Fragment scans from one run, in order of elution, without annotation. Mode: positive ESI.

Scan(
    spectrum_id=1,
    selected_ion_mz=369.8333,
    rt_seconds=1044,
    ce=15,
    ms2={309.8501: 100, 297.8661: 74, 294.1035: 98, 290.0341: 56, 288.8434: 96, 285.8441: 68, 279.8516: 58, 278.8326: 82, 251.8226: 66, 244.7926: 54, 241.8509: 60, 239.0048: 60, 207.8794: 64, 207.8422: 62, 189.8512: 76, 173.0773: 54, 156.8920: 66, 144.9267: 54}
)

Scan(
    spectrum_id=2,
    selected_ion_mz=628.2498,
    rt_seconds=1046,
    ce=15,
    ms2={591.0301: 15, 563.2733: 18, 561.2682: 56, 561.2480: 17, 560.2689: 82, 560.2569: 100, 558.7419: 11, 507.7204: 12, 451.7517: 10, 449.7740: 12, 424.1880: 11, 406.0859: 11, 382.1747: 11, 377.0742: 11, 357.8791: 12, 325.0685: 17, 313.1014: 11, 158.9663: 15}
)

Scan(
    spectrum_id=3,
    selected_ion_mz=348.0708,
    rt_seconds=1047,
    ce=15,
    ms2={284.8397: 12, 273.8484: 10, 269.0129: 9, 266.8343: 22, 265.8286: 10, 258.8724: 9, 258.8328: 14, 248.8270: 12, 239.1864: 17, 222.8451: 19, 212.8246: 9, 205.8333: 13, 204.8334: 100, 178.9982: 10, 166.0874: 9, 157.8977: 17, 136.0615: 33, 119.0363: 14}
)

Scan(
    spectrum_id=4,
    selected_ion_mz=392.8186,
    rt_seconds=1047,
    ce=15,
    ms2={382.9267: 48, 330.8288: 38, 325.8223: 34, 310.8774: 38, 302.8221: 100, 300.8018: 34, 294.7689: 34, 260.7924: 39, 246.9480: 34, 238.8061: 43, 233.1978: 36, 232.8475: 43, 229.0479: 38, 212.8220: 34, 199.1143: 71, 190.8717: 54, 129.8832: 47, 112.9028: 43}
)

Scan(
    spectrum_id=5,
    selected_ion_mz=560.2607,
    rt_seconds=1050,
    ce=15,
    ms2={560.2595: 100, 542.5690: 2, 542.2563: 3, 530.2526: 5, 523.7465: 2, 488.6658: 2, 487.8704: 2, 484.7407: 3, 437.4526: 3, 400.7774: 3, 376.3513: 2, 373.2522: 2, 369.8391: 2, 334.8122: 2, 334.6844: 2, 251.8248: 2, 177.0692: 2, 136.0618: 4}
)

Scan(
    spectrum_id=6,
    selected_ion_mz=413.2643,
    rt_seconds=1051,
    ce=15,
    ms2={375.8810: 100, 355.8106: 67, 354.8076: 74, 354.7576: 64, 324.8262: 67, 322.7961: 57, 302.8203: 86, 301.1343: 74, 278.8358: 57, 274.8290: 67, 267.7955: 64, 262.8647: 67, 260.7711: 64, 255.8467: 62, 220.9018: 69, 187.8376: 69, 164.9416: 100, 134.8941: 71}
)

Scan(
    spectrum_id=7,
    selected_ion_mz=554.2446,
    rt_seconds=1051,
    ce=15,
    ms2={554.2394: 100, 536.2443: 36, 536.2283: 41, 520.2218: 23, 518.2260: 66, 500.2079: 36, 482.1964: 19, 446.1780: 18, 444.7462: 17, 421.7706: 19, 377.8001: 17, 350.8972: 17, 337.1499: 24, 332.8117: 17, 316.8132: 16, 283.8962: 20, 205.9771: 17, 176.0426: 19}
)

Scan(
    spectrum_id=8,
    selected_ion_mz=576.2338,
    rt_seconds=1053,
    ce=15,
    ms2={576.2422: 96, 576.2292: 100, 543.6574: 25, 532.6749: 25, 477.9839: 19, 456.7148: 26, 443.7533: 17, 405.1509: 20, 402.7657: 17, 388.7613: 23, 330.8954: 17, 285.2073: 20, 251.8124: 26, 234.8413: 17, 185.0356: 23, 136.0582: 25, 135.0535: 22, 126.9401: 28}
)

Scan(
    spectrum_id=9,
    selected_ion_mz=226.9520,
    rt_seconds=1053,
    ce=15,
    ms2={176.4082: 100}
)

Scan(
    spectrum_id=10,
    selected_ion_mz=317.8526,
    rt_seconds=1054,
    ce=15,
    ms2={274.8837: 51, 262.8613: 44, 233.1310: 71, 232.0850: 51, 223.1487: 88, 209.1349: 60, 200.8443: 54, 198.9080: 100, 195.8779: 49, 192.0897: 49, 189.0419: 78, 164.8399: 46, 148.0632: 66, 144.9913: 61, 144.9382: 54, 129.0709: 46, 122.9900: 49, 116.9300: 76}
)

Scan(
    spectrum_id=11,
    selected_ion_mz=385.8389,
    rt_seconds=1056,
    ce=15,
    ms2={323.8069: 47, 321.8236: 49, 299.8539: 44, 256.8407: 53, 254.8475: 56, 252.9117: 58, 243.2563: 67, 236.9070: 46, 235.0810: 44, 219.9028: 100, 215.8379: 49, 190.0328: 49, 190.0244: 100, 181.0216: 51, 175.0174: 53, 174.8961: 65, 151.0970: 77, 105.0735: 93}
)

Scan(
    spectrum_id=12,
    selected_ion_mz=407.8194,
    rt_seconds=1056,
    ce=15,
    ms2={389.7789: 49, 369.8201: 61, 347.0632: 37, 331.8474: 59, 326.7997: 86, 312.8307: 36, 286.8269: 37, 285.0360: 39, 264.8008: 83, 247.9579: 50, 246.8120: 47, 227.2553: 37, 227.1762: 40, 212.1711: 100, 199.9324: 47, 161.9957: 50, 159.1178: 47, 136.0593: 53}
)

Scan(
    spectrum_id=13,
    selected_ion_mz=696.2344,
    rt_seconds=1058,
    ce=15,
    ms2={696.2332: 5, 681.7111: 2, 612.7021: 2, 611.7388: 3, 588.7374: 2, 563.2681: 6, 562.2548: 4, 561.2671: 22, 561.2502: 5, 561.1510: 3, 560.2612: 100, 560.0799: 2, 558.8025: 2, 519.2992: 2, 493.7484: 2, 440.6990: 2, 386.8062: 3, 288.9258: 2}
)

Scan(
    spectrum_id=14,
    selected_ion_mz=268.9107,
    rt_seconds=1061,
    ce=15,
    ms2={224.1400: 41, 210.8869: 44, 204.9107: 56, 200.9229: 37, 199.9271: 49, 198.9340: 49, 197.8781: 78, 192.8724: 54, 147.8931: 100, 132.1185: 37, 100.9684: 41}
)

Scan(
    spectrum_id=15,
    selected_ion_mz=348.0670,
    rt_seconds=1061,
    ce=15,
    ms2={314.8022: 19, 311.8424: 9, 307.8539: 18, 304.8777: 12, 302.8192: 11, 292.8134: 10, 288.8478: 27, 285.2689: 9, 269.8305: 12, 249.8373: 20, 248.8353: 33, 229.8673: 9, 222.8467: 16, 221.8320: 13, 205.8344: 17, 204.8336: 100, 136.0617: 57, 132.9047: 14}
)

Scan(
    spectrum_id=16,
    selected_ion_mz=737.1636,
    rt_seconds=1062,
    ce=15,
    ms2={692.3516: 43, 653.0339: 36, 649.5712: 37, 623.1204: 37, 616.1952: 52, 607.6705: 32, 605.2269: 36, 604.7371: 48, 589.2037: 37, 561.2625: 44, 560.2698: 39, 558.8012: 37, 512.8177: 36, 487.1464: 36, 450.8270: 52, 403.8015: 38, 355.7157: 61, 316.9776: 100}
)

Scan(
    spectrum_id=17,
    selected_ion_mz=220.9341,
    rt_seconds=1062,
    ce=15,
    ms2={168.0894: 100}
)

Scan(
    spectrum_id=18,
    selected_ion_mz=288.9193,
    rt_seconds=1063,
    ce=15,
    ms2={254.8505: 56, 249.8871: 82, 233.9076: 41, 233.8303: 50, 211.8798: 100, 204.8352: 50, 204.0995: 65, 134.9036: 41, 128.8716: 56, 116.9332: 62}
)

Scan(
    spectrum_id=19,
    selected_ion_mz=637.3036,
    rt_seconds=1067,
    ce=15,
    ms2={592.2039: 80, 590.2272: 78, 577.3239: 59, 574.1783: 56, 573.1938: 78, 557.6694: 42, 545.7804: 53, 540.2795: 39, 538.7208: 54, 478.7327: 59, 456.7353: 39, 408.0504: 86, 383.0710: 83, 379.2273: 71, 370.8231: 42, 314.8118: 66, 312.7836: 100, 199.8458: 39}
)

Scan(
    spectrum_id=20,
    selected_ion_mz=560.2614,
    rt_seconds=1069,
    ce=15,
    ms2={560.2599: 100, 546.7357: 2, 542.2480: 3, 531.5924: 2, 517.8896: 2, 517.7574: 2, 508.5376: 2, 499.7557: 2, 459.5353: 2, 382.7661: 2, 362.7657: 2, 358.2186: 2, 296.8116: 3, 281.0471: 2, 220.9339: 2, 214.9078: 2, 165.1030: 2, 158.0444: 2}
)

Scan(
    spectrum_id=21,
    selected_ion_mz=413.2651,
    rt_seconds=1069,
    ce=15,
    ms2={413.2672: 100, 387.6581: 69, 356.8077: 63, 329.8175: 38, 313.7708: 37, 311.8183: 40, 310.7733: 48, 280.8106: 48, 278.9160: 62, 265.8472: 47, 265.8102: 41, 249.8173: 41, 208.9377: 40, 203.0019: 41, 200.9984: 38, 200.8496: 38, 173.0281: 36, 148.9365: 47}
)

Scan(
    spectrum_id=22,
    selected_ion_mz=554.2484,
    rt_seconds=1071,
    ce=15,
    ms2={554.2404: 100, 538.6817: 18, 536.2442: 29, 536.2349: 73, 536.2243: 17, 519.2239: 26, 518.2365: 23, 500.2073: 43, 490.7049: 17, 488.2080: 17, 434.7081: 22, 421.8577: 20, 419.1597: 20, 403.7348: 19, 399.8002: 26, 350.8233: 17, 322.0424: 18, 296.8433: 19}
)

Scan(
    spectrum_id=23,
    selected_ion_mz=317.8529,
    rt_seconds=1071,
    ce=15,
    ms2={286.7891: 50, 286.7830: 34, 285.8244: 37, 274.8907: 47, 261.8346: 58, 250.8313: 100, 233.8322: 47, 223.1539: 39, 220.8265: 35, 211.8558: 42, 210.8677: 33, 209.8817: 32, 204.8872: 39, 194.8646: 37, 189.8699: 74, 153.0184: 81, 150.1018: 47, 136.0623: 47}
)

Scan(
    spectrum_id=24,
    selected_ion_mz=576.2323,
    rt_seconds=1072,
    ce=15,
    ms2={576.2309: 100, 557.5812: 31, 539.7063: 12, 498.4843: 18, 479.9482: 10, 439.8049: 12, 435.2001: 12, 403.7529: 12, 397.8445: 10, 396.6888: 11, 395.6976: 11, 391.2953: 14, 372.0168: 12, 342.1097: 14, 238.8803: 12, 234.8666: 13, 171.0730: 17, 170.0847: 38}
)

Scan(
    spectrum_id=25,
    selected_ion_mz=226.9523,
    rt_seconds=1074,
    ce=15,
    ms2={192.9781: 77, 192.9136: 100, 179.8734: 80, 141.8939: 69, 138.0965: 69}
)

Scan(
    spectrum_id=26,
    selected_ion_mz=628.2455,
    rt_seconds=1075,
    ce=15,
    ms2={597.1594: 7, 561.2675: 35, 560.2588: 100, 545.1703: 7, 543.3121: 5, 542.2428: 5, 533.1909: 7, 520.6656: 5, 513.7394: 7, 492.7784: 5, 454.7572: 6, 420.6677: 7, 405.8012: 5, 397.8032: 6, 360.1190: 5, 333.9448: 5, 321.9099: 5, 158.9631: 6}
)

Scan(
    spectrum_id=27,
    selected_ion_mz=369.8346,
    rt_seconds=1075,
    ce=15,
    ms2={350.8520: 41, 331.3539: 34, 309.8093: 66, 304.8383: 32, 287.7863: 32, 284.8764: 51, 276.8437: 66, 274.7679: 35, 267.8490: 60, 266.7910: 50, 249.8380: 35, 241.8580: 32, 226.8896: 44, 225.1056: 68, 223.1001: 43, 195.1207: 43, 178.9078: 100, 145.0983: 32}
)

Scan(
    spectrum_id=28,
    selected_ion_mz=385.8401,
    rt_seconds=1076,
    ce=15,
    ms2={371.7994: 56, 367.8326: 62, 324.8197: 67, 321.8315: 97, 314.9055: 51, 309.7990: 51, 302.8273: 91, 293.2772: 76, 279.8430: 100, 276.3416: 71, 271.8440: 82, 265.2249: 56, 256.8499: 67, 255.8422: 64, 252.8768: 82, 195.8937: 53, 148.0604: 57, 133.0300: 60}
)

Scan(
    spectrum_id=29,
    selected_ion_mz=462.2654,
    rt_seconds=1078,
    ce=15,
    ms2={427.7233: 38, 393.9152: 43, 392.3297: 47, 337.2544: 35, 227.1462: 36, 225.8213: 36, 221.9205: 50, 209.1336: 68, 206.0663: 43, 198.8850: 35, 175.1475: 87, 159.1135: 37, 157.1057: 43, 143.0848: 36, 131.0878: 36, 126.0221: 100, 117.0726: 40, 115.0578: 49}
)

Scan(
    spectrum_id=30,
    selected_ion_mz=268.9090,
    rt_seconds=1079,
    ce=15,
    ms2={236.8698: 41, 232.9040: 46, 227.8862: 57, 222.9200: 35, 210.2532: 72, 199.9339: 33, 177.9265: 100, 160.9196: 54, 149.0086: 41, 140.9189: 43}
)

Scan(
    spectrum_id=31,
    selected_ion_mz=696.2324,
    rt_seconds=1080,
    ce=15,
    ms2={671.2445: 6, 606.6901: 3, 562.2769: 10, 562.2549: 18, 561.2674: 30, 560.2878: 4, 560.2603: 100, 553.5287: 4, 490.2191: 3, 463.2037: 3, 365.7857: 6, 354.8094: 3, 302.0286: 4, 282.1305: 5, 215.9697: 3, 186.7944: 5, 165.8531: 4, 136.0648: 4}
)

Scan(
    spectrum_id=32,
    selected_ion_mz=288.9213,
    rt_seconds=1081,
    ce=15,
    ms2={254.8442: 34, 251.9012: 27, 249.8747: 36, 249.1786: 25, 229.8714: 33, 229.8660: 35, 221.1749: 100, 212.8750: 31, 211.1476: 46, 195.8634: 25, 187.8836: 27, 172.8618: 25, 158.8711: 24, 148.9967: 27}
)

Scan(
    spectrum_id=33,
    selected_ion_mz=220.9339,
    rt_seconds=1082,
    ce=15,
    ms2={202.0518: 88, 195.4506: 100, 163.5943: 48, 150.9143: 64}
)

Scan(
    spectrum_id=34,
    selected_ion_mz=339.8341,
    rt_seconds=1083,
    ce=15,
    ms2={325.1895: 90, 233.0550: 49, 227.0443: 65, 213.8279: 53, 208.8391: 51, 207.8524: 100, 194.8123: 39, 193.8314: 43, 190.8400: 94, 181.0552: 61, 178.9131: 54, 178.9075: 45, 177.0210: 57, 173.8381: 59, 151.0466: 84, 139.0072: 61, 127.0562: 41, 116.9308: 57}
)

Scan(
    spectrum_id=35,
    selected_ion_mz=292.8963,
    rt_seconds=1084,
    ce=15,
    ms2={286.7880: 33, 273.1108: 37, 259.7785: 29, 252.8308: 39, 224.1001: 39, 218.8603: 55, 209.8750: 63, 205.8505: 31, 204.8901: 57, 201.8658: 31, 195.8725: 53, 194.8718: 100, 189.8870: 31, 186.9112: 35, 174.0098: 29, 173.9058: 31, 152.9012: 35}
)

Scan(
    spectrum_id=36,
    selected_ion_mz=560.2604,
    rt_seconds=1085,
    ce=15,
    ms2={560.2599: 100, 543.7405: 2, 542.2389: 3, 540.5804: 3, 465.7945: 2, 450.7206: 2, 449.9739: 2, 441.9179: 2, 424.4407: 2, 424.0937: 2, 402.7829: 4, 402.3664: 2, 400.7986: 2, 349.4246: 2, 220.9346: 3, 210.7788: 2, 209.1352: 2, 152.9478: 3}
)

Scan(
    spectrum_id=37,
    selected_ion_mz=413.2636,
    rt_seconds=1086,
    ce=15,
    ms2={393.7833: 54, 370.3100: 53, 354.8081: 63, 339.7792: 63, 337.7472: 39, 326.8151: 40, 326.7775: 46, 326.7568: 47, 308.7734: 57, 293.8576: 49, 265.8125: 84, 265.8055: 44, 264.7960: 100, 264.7766: 43, 233.2778: 46, 231.9294: 41, 228.9386: 43, 222.9891: 39}
)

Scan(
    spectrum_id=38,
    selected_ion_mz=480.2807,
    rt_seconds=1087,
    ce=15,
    ms2={435.7756: 41, 433.7825: 47, 354.1663: 40, 319.2436: 40, 287.9655: 47, 276.8500: 50, 271.8470: 63, 260.9987: 41, 246.9782: 41, 223.1493: 88, 222.1446: 41, 214.1656: 51, 210.1390: 81, 187.1133: 40, 181.0976: 40, 173.1346: 38, 126.0211: 100, 122.9468: 45}
)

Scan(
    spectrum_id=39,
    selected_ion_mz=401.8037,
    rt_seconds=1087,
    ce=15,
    ms2={357.3595: 35, 336.7685: 30, 320.7464: 30, 318.0475: 34, 316.8084: 36, 295.8056: 36, 282.8065: 45, 273.9401: 77, 268.8710: 100, 265.8746: 28, 264.8051: 77, 244.8167: 42, 237.8800: 28, 224.8606: 46, 188.8599: 38, 172.8591: 28, 158.0416: 36, 153.0157: 39}
)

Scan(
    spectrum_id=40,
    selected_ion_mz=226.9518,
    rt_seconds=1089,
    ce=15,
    ms2={217.6161: 43, 199.8566: 80, 198.2563: 100}
)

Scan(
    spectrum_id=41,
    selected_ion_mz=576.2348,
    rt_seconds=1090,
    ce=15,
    ms2={576.2286: 100, 558.6350: 17, 514.2237: 40, 491.2166: 24, 469.6933: 20, 445.8575: 16, 443.3043: 18, 413.7742: 25, 396.8224: 19, 375.8052: 21, 375.7660: 16, 328.8084: 20, 324.8340: 23, 316.8014: 19, 308.1708: 23, 292.8462: 21, 241.8471: 20, 136.0619: 40}
)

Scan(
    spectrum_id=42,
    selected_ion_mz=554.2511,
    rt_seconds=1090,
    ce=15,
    ms2={554.2526: 41, 536.2368: 100, 519.1793: 20, 518.2244: 23, 500.2186: 18, 500.2095: 24, 489.7257: 32, 435.7353: 24, 408.9779: 19, 385.7168: 18, 351.8515: 24, 343.6768: 31, 327.0948: 18, 302.8013: 22, 291.8230: 25, 240.8725: 20, 206.9028: 21, 183.9948: 22}
)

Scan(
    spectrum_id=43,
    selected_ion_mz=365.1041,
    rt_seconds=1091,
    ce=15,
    ms2={365.1066: 85, 322.8319: 46, 306.8399: 51, 301.8030: 71, 289.8477: 42, 289.8395: 76, 289.8331: 57, 287.7803: 40, 276.2957: 42, 264.7957: 100, 257.8468: 40, 249.8412: 44, 241.8165: 92, 219.8781: 46, 209.8721: 54, 209.1357: 85, 188.8596: 40, 171.8628: 50}
)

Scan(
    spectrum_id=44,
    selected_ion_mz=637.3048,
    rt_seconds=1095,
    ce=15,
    ms2={592.7053: 54, 576.1653: 67, 573.1672: 52, 546.1428: 56, 543.1488: 58, 535.7648: 54, 526.7211: 62, 489.3015: 87, 471.7708: 73, 418.6803: 54, 416.7392: 56, 374.7133: 50, 363.0936: 65, 301.9397: 50, 269.1113: 56, 260.8628: 79, 254.9974: 65, 233.0908: 100}
)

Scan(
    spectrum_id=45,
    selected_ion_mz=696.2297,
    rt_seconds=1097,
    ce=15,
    ms2={672.1744: 2, 629.0271: 4, 582.9395: 3, 564.6585: 3, 562.4536: 3, 562.2624: 7, 561.2602: 25, 560.8948: 3, 560.2590: 100, 559.2346: 3, 544.2597: 2, 524.0685: 2, 508.7122: 2, 499.6894: 2, 436.2143: 3, 288.0827: 3, 252.9671: 3, 129.1071: 5}
)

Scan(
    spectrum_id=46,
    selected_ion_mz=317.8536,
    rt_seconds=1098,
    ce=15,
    ms2={289.1954: 35, 279.1599: 35, 278.8253: 44, 275.1189: 100, 261.3131: 37, 260.8795: 60, 248.8801: 74, 236.8446: 33, 219.9912: 35, 218.8776: 40, 218.1188: 56, 216.8347: 88, 206.8268: 35, 204.8947: 37, 193.8465: 51, 182.9897: 44, 179.0857: 40, 166.0760: 39}
)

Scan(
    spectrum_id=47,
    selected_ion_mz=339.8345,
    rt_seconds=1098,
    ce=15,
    ms2={326.7470: 56, 308.0862: 48, 281.9233: 70, 278.7778: 41, 265.7960: 100, 248.8439: 44, 241.0753: 39, 233.8822: 57, 226.8534: 44, 210.8423: 70, 193.1444: 59, 192.8351: 78, 191.8495: 39, 190.8401: 65, 189.8707: 67, 188.8277: 39, 182.8778: 72, 171.8593: 48}
)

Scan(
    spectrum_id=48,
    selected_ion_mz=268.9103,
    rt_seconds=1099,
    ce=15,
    ms2={239.0884: 22, 206.9380: 34, 192.8734: 100, 184.9302: 27, 183.9321: 19, 172.8656: 22, 171.8628: 25, 160.8870: 27, 134.9026: 21}
)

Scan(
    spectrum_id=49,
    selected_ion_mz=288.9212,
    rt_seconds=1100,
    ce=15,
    ms2={249.2285: 100, 239.1085: 94, 233.8560: 39, 232.8540: 55, 229.8687: 88, 229.8397: 49, 229.1055: 33, 227.8861: 35, 211.8780: 37, 211.8640: 78, 194.8771: 51, 184.8789: 90, 159.0174: 35, 144.8749: 31, 136.9099: 45, 136.0648: 43, 127.8644: 31, 102.0280: 43}
)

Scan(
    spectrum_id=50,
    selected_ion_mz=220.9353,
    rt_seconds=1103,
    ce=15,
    ms2={174.8752: 100}
)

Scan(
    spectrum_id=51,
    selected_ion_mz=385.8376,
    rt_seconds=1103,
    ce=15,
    ms2={343.8382: 93, 333.9926: 47, 323.8327: 63, 321.8236: 81, 316.7780: 49, 311.9535: 46, 289.8534: 84, 284.8049: 100, 276.8278: 53, 267.7986: 49, 256.8440: 56, 252.9033: 89, 228.8528: 75, 206.8220: 56, 204.8216: 63, 181.8367: 46, 171.8571: 49, 169.1016: 53}
)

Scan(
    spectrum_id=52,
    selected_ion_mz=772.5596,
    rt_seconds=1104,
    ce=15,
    ms2={738.5773: 51, 736.5890: 51, 690.8570: 76, 679.2020: 47, 678.6855: 57, 662.6191: 96, 655.8658: 63, 643.1249: 47, 614.6466: 47, 614.1755: 100, 591.7052: 57, 570.7077: 61, 530.7138: 43, 506.6521: 59, 431.2456: 67, 408.8185: 45, 303.0138: 71, 263.7866: 45}
)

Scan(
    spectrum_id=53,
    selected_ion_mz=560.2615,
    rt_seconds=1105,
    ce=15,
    ms2={560.2596: 100, 556.0036: 3, 543.2673: 6, 542.2522: 6, 513.2128: 3, 426.3654: 3, 410.7747: 3, 398.8224: 3, 387.7754: 3, 381.1545: 5, 379.2460: 3, 359.7957: 3, 358.7610: 3, 267.8202: 3, 222.0823: 4, 220.9355: 5, 196.9843: 3, 136.0648: 7}
)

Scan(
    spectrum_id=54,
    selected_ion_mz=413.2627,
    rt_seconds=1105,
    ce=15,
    ms2={413.2631: 67, 373.8130: 28, 358.7889: 31, 350.8191: 36, 328.7993: 56, 327.8115: 42, 326.7941: 42, 320.2541: 29, 304.8811: 33, 285.8782: 27, 283.8180: 59, 268.8535: 27, 265.8075: 100, 259.7556: 34, 249.8344: 49, 234.8651: 31, 205.8363: 27, 131.0639: 29}
)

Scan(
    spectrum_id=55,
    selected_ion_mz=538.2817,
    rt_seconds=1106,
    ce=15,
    ms2={538.2811: 46, 502.2680: 29, 502.2513: 52, 501.7639: 42, 486.2421: 30, 484.2448: 67, 484.2328: 47, 416.1534: 27, 414.2633: 51, 413.2689: 49, 395.2526: 44, 377.2724: 27, 369.7422: 28, 359.2364: 37, 312.0501: 27, 297.1366: 27, 237.9575: 28, 148.0029: 100}
)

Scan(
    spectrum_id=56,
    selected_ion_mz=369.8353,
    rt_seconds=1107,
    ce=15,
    ms2={351.8351: 50, 334.8085: 50, 321.7726: 57, 315.0959: 59, 312.8343: 63, 310.8054: 72, 309.8846: 67, 290.1081: 74, 284.8749: 59, 231.8612: 59, 222.0042: 52, 214.8757: 85, 210.8423: 61, 207.8776: 61, 191.9768: 63, 187.8716: 54, 165.8646: 52, 130.9346: 100}
)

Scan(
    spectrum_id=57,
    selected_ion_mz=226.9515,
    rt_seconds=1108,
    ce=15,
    ms2={208.9424: 100, 191.9320: 62, 187.9359: 62, 148.9223: 58}
)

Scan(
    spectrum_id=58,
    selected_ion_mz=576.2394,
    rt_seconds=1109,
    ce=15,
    ms2={576.2466: 16, 576.2331: 100, 532.1824: 15, 527.3996: 16, 514.7494: 14, 493.6802: 15, 491.5591: 16, 483.8090: 15, 462.7521: 14, 400.8000: 17, 380.3955: 15, 353.3906: 23, 332.0025: 13, 319.8856: 16, 319.7411: 17, 308.8578: 16, 305.3356: 14, 281.0972: 17}
)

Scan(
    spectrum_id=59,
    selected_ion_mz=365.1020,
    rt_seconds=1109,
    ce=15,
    ms2={301.7987: 17, 291.8340: 35, 289.8402: 44, 289.8339: 23, 287.8492: 21, 279.8280: 24, 272.7929: 22, 250.8337: 22, 232.8570: 20, 231.0631: 18, 229.8620: 18, 222.8508: 21, 212.8934: 18, 196.8935: 14, 188.9275: 14, 171.8569: 16, 152.0553: 23, 113.1440: 100}
)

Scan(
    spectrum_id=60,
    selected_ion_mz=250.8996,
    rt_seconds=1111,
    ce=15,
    ms2={197.8595: 72, 193.9166: 75, 193.1019: 100, 192.9121: 39, 190.9195: 42, 184.9224: 72, 165.0581: 78, 156.8576: 44, 137.0635: 72, 134.9099: 39, 128.9445: 50}
)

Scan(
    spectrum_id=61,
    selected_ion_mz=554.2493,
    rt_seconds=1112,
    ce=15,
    ms2={554.2568: 89, 554.2413: 100, 537.2350: 35, 536.2443: 87, 518.2310: 49, 518.2196: 40, 501.2100: 58, 498.2871: 43, 488.2206: 35, 471.7185: 33, 440.1395: 45, 383.2182: 39, 340.7961: 35, 330.8010: 33, 282.9061: 35, 253.1980: 36, 236.8624: 30, 115.0873: 53}
)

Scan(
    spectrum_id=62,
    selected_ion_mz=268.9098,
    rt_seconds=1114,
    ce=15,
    ms2={260.8875: 47, 254.1812: 22, 253.9454: 22, 227.0590: 52, 225.9097: 22, 222.9140: 22, 210.8840: 17, 209.8736: 100, 205.8658: 25}
)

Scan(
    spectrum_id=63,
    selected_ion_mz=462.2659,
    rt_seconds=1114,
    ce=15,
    ms2={382.7687: 42, 339.2563: 42, 337.2501: 44, 295.9548: 56, 263.1762: 73, 252.0722: 48, 250.8350: 45, 237.1624: 58, 227.1398: 100, 218.9561: 58, 208.0641: 48, 206.8960: 43, 200.8237: 44, 185.1325: 56, 171.1133: 48, 126.0221: 84, 108.0125: 53, 105.0673: 59}
)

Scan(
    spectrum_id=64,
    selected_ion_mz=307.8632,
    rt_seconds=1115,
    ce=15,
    ms2={253.8995: 3, 250.8983: 17, 242.9715: 2, 232.8260: 4, 227.8879: 5, 227.8815: 6, 225.8897: 3, 222.8650: 4, 211.8762: 11, 210.8795: 4, 209.8737: 100, 207.8789: 4, 192.8681: 3, 171.8614: 4, 127.8635: 3, 120.9549: 2, 110.0576: 4, 109.1014: 3}
)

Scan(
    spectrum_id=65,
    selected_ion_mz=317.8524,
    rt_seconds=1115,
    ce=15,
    ms2={284.8818: 100, 265.8900: 70, 258.8511: 85, 257.8031: 67, 254.8755: 67, 229.8721: 43, 225.8506: 38, 212.8709: 48, 211.8519: 60, 211.7953: 45, 209.8722: 85, 204.8322: 50, 187.8342: 45, 184.9443: 45, 180.9966: 38, 169.9913: 75, 164.9337: 83, 132.9030: 35}
)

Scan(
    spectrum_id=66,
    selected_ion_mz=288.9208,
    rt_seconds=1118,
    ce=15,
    ms2={254.8476: 26, 250.8425: 34, 232.8238: 30, 223.8808: 34, 212.8678: 53, 210.8766: 36, 204.8335: 36, 185.8747: 28, 184.8790: 72, 181.0154: 53, 172.8603: 100, 171.8577: 72, 156.9762: 66, 147.0643: 36, 145.8703: 49, 140.9102: 30, 116.9323: 42}
)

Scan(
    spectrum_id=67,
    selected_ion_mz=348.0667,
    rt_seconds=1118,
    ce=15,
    ms2={329.8513: 47, 307.8543: 55, 307.8015: 37, 293.8187: 36, 289.8327: 49, 281.3492: 53, 275.8583: 100, 266.8356: 79, 265.8286: 73, 251.8338: 54, 249.8356: 89, 230.8439: 56, 204.8364: 80, 204.8301: 53, 162.9449: 54, 140.0657: 36, 136.0645: 64, 133.9044: 54}
)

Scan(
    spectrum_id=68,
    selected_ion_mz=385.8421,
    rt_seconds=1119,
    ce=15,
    ms2={341.8347: 100, 329.8239: 48, 321.8197: 88, 302.3593: 82, 298.8313: 48, 286.7894: 72, 279.8731: 50, 279.8446: 50, 277.8336: 48, 271.8632: 68, 264.9385: 70, 260.0268: 46, 233.0635: 58, 211.7939: 92, 210.8775: 46, 202.8276: 56, 144.9285: 54, 118.9190: 70}
)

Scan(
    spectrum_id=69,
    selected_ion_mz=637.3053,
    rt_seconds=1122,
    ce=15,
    ms2={621.6932: 30, 600.6652: 33, 589.1649: 63, 517.7303: 38, 482.7371: 30, 481.0358: 30, 440.8661: 37, 413.1259: 45, 404.7295: 39, 353.2998: 30, 342.3553: 37, 316.1230: 100, 290.8532: 30, 287.1384: 30, 263.8087: 28, 250.8772: 32, 219.0165: 55, 162.9399: 28}
)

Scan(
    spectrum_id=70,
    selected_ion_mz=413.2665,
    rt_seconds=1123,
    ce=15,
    ms2={413.2644: 100, 349.8249: 47, 344.7218: 25, 337.2567: 26, 325.3424: 30, 311.7604: 34, 309.7997: 28, 304.9745: 47, 280.8216: 25, 267.8130: 48, 265.8103: 54, 264.8027: 55, 262.7719: 49, 257.8248: 34, 255.8306: 25, 231.7947: 31, 175.1099: 26, 164.9327: 46}
)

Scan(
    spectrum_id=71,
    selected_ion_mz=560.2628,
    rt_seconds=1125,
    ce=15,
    ms2={560.2576: 100, 542.6655: 7, 540.1887: 4, 499.8903: 4, 498.2755: 3, 448.8894: 8, 404.4216: 3, 398.7419: 4, 394.0540: 3, 376.7082: 4, 376.1917: 3, 312.8657: 4, 312.0541: 4, 297.8133: 6, 214.8725: 5, 214.8011: 6, 166.0421: 4, 155.8376: 5}
)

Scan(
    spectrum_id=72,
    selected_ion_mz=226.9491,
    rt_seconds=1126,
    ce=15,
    ms2={213.5101: 44, 212.4400: 37, 182.4902: 100, 153.8672: 58}
)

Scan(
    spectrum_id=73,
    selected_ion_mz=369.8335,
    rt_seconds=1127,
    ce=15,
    ms2={352.1295: 66, 314.8245: 100, 314.8130: 58, 312.7881: 53, 292.8320: 63, 281.7966: 90, 271.8614: 84, 248.8582: 50, 236.8632: 79, 236.8411: 61, 223.8516: 53, 222.9173: 87, 206.8512: 69, 191.8621: 76, 187.9160: 50, 157.1089: 69, 142.9724: 63, 119.0167: 71}
)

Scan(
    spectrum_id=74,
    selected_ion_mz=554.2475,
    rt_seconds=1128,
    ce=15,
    ms2={536.2391: 100, 518.7050: 72, 509.6918: 34, 509.6603: 52, 502.7097: 39, 500.2606: 34, 500.2156: 43, 485.1275: 33, 459.7903: 39, 457.7273: 38, 425.7073: 44, 412.7525: 44, 385.2006: 52, 382.2050: 34, 379.7352: 48, 297.7311: 33, 270.8690: 35, 163.9694: 34}
)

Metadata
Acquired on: Waters SYNAPT G2-S
